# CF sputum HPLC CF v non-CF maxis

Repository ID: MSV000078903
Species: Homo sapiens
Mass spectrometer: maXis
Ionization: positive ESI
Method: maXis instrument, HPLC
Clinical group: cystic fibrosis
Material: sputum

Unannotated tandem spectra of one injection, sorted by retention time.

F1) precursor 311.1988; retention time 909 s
110.0710, 50; 113.0728, 7; 120.0792, 10; 129.1031, 12; 136.0768, 16; 138.0680, 10; 152.0864, 8; 157.1343, 64; 162.1035, 26; 166.0612, 69; 170.0810, 7; 181.1083, 19; 187.1081, 18; 190.0939, 9; 197.1300, 10; 201.1222, 10; 207.1240, 33; 208.1084, 7; 208.1300, 7; 209.1031, 39; 210.1145, 8; 215.1019, 8; 227.1077, 7; 235.1188, 100; 236.1252, 11; 287.1533, 8; 304.1793, 13; 306.1574, 22

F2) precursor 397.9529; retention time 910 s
110.0714, 34; 113.0715, 14; 120.0804, 100; 121.0841, 15; 129.1034, 12; 130.0844, 8; 136.0749, 15; 166.0875, 10; 173.1283, 9; 197.1279, 6; 201.1268, 11; 207.0884, 6; 215.1386, 6; 225.0958, 9; 231.1214, 10; 239.1166, 9; 240.1244, 6; 243.0945, 6; 251.1016, 15; 263.1418, 8; 264.1492, 6; 267.1083, 22; 278.1194, 6; 286.1477, 9; 299.1733, 6; 335.1700, 6; 379.1824, 7; 395.2099, 6

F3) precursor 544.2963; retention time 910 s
118.0850, 10; 120.0805, 26; 132.0989, 11; 143.1201, 17; 146.0598, 12; 159.0933, 11; 166.0884, 11; 171.1116, 14; 183.1466, 20; 188.0713, 99; 201.1263, 11; 203.1021, 16; 205.0965, 100; 206.0960, 16; 211.1423, 11; 213.1599, 9; 229.1187, 13; 230.1181, 9; 243.1378, 13; 244.0854, 11; 255.1030, 10; 259.1102, 11; 319.1823, 11; 357.1811, 11; 367.6957, 10; 406.1974, 14; 415.2283, 11; 428.2072, 12

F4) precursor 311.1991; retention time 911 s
110.0721, 40; 111.0735, 5; 115.0474, 5; 120.0811, 11; 129.1023, 11; 132.1029, 5; 136.0788, 6; 138.0641, 8; 148.0493, 6; 157.1347, 61; 158.1346, 9; 162.1002, 15; 163.1032, 5; 165.0539, 5; 166.0599, 40; 167.0656, 8; 181.1105, 14; 182.1135, 8; 185.1277, 7; 187.1067, 6; 207.1240, 20; 209.1033, 23; 211.0854, 5; 215.1041, 5; 235.1187, 100; 236.1214, 16; 237.0933, 6; 306.1595, 11

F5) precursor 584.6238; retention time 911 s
116.0696, 11; 120.0808, 17; 136.0752, 56; 138.0623, 9; 147.0420, 8; 165.0519, 26; 166.0551, 7; 182.0809, 100; 183.0838, 24; 205.0955, 10; 217.1334, 15; 218.1339, 8; 240.0981, 8; 243.1347, 9; 245.1301, 25; 246.1304, 8; 267.1087, 10; 329.1494, 23; 330.1491, 8; 392.1920, 7; 426.2033, 15; 427.2122, 11; 433.8749, 7; 442.8739, 7; 443.2147, 15; 455.3003, 9; 469.5493, 11; 515.6069, 7

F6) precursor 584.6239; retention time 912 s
120.0812, 23; 123.0441, 14; 132.0997, 15; 136.0749, 75; 137.0783, 14; 165.0554, 28; 166.0832, 20; 182.0807, 100; 183.0865, 12; 188.0724, 23; 197.1300, 10; 215.1128, 10; 217.1331, 36; 218.1334, 18; 228.1320, 11; 229.1190, 11; 245.1269, 29; 261.1560, 10; 263.1349, 12; 267.1055, 11; 281.1855, 10; 324.1833, 10; 329.1494, 23; 392.1999, 10; 426.2061, 43; 427.2075, 11; 475.2258, 10; 582.7692, 10

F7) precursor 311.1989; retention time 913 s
98.0308, 9; 110.0715, 53; 120.0801, 24; 128.0741, 15; 129.1016, 41; 130.0640, 10; 136.0759, 19; 138.0647, 14; 156.1005, 15; 157.1328, 41; 162.1011, 22; 166.0615, 27; 167.0636, 12; 181.1083, 26; 183.1107, 10; 185.1293, 18; 201.1231, 11; 207.1225, 23; 208.1247, 10; 209.1022, 28; 213.1209, 10; 222.1205, 18; 227.1053, 11; 233.0893, 13; 235.1198, 100; 236.1294, 15; 240.1369, 9; 306.1518, 11

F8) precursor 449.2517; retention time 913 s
102.0542, 49; 118.0865, 45; 120.0834, 26; 129.0998, 17; 130.0497, 13; 136.0741, 36; 166.0583, 19; 173.1275, 20; 182.0789, 31; 188.0691, 52; 201.1229, 18; 203.1034, 100; 204.1074, 18; 205.0976, 37; 219.1327, 73; 226.1166, 15; 229.1188, 25; 234.1255, 17; 244.1531, 16; 249.1533, 19; 251.1509, 32; 254.1039, 14; 261.1430, 14; 263.1369, 16; 283.1306, 19; 380.1967, 25; 383.6910, 15; 437.2091, 21

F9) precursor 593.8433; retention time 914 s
102.0546, 13; 118.0850, 36; 129.1014, 24; 143.1162, 11; 188.0682, 14; 205.0967, 22; 215.1390, 12; 229.1177, 100; 230.1168, 26; 242.1832, 14; 247.1294, 72; 248.1314, 18; 258.1125, 14; 263.1371, 25; 357.1763, 16; 370.2411, 23; 375.1890, 16; 407.2266, 14; 415.2519, 17; 415.7492, 27; 461.7651, 12; 470.7672, 18; 483.3275, 20; 526.7775, 15; 535.2853, 21; 535.7852, 24; 592.2765, 12; 592.3115, 13

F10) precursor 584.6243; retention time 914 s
101.0716, 12; 102.0560, 18; 118.0859, 18; 120.0818, 14; 136.0740, 38; 146.0638, 13; 165.0548, 38; 182.0809, 100; 183.0861, 15; 205.0916, 12; 217.1324, 30; 241.0972, 9; 242.1510, 10; 245.1307, 15; 247.1326, 13; 263.1386, 19; 267.1084, 13; 279.1328, 34; 329.1530, 29; 330.1536, 16; 345.2207, 10; 370.2061, 17; 371.2289, 20; 414.2346, 10; 426.2036, 31; 427.2079, 14; 442.8717, 19; 514.9074, 9

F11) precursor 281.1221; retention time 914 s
65.0383, 5; 85.0620, 5; 91.0478, 5; 103.0532, 23; 112.0309, 5; 119.0718, 5; 119.8672, 5; 119.8824, 5; 120.0806, 100; 129.0547, 5; 129.0999, 5; 130.0629, 31; 131.0497, 5; 136.1071, 5; 137.0411, 6; 144.0784, 19; 147.0024, 5; 147.0699, 5; 157.0627, 7; 158.0696, 5; 167.0882, 5; 173.0702, 6; 175.0868, 10; 182.0618, 12; 188.0342, 5; 200.0688, 8; 224.0663, 6; 254.1006, 6

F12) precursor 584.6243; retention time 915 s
116.0733, 14; 120.0792, 20; 121.0827, 11; 136.0763, 65; 137.0797, 12; 138.0740, 9; 165.0537, 28; 182.0806, 100; 183.0867, 14; 203.1020, 11; 207.1124, 11; 217.1309, 21; 229.1131, 11; 245.1305, 23; 251.0999, 12; 258.1095, 9; 267.1055, 23; 279.1300, 16; 329.1514, 20; 343.1938, 10; 345.2269, 10; 370.2033, 20; 371.2292, 21; 426.2022, 42; 427.1989, 16; 470.2707, 10; 475.2294, 13; 564.9479, 9
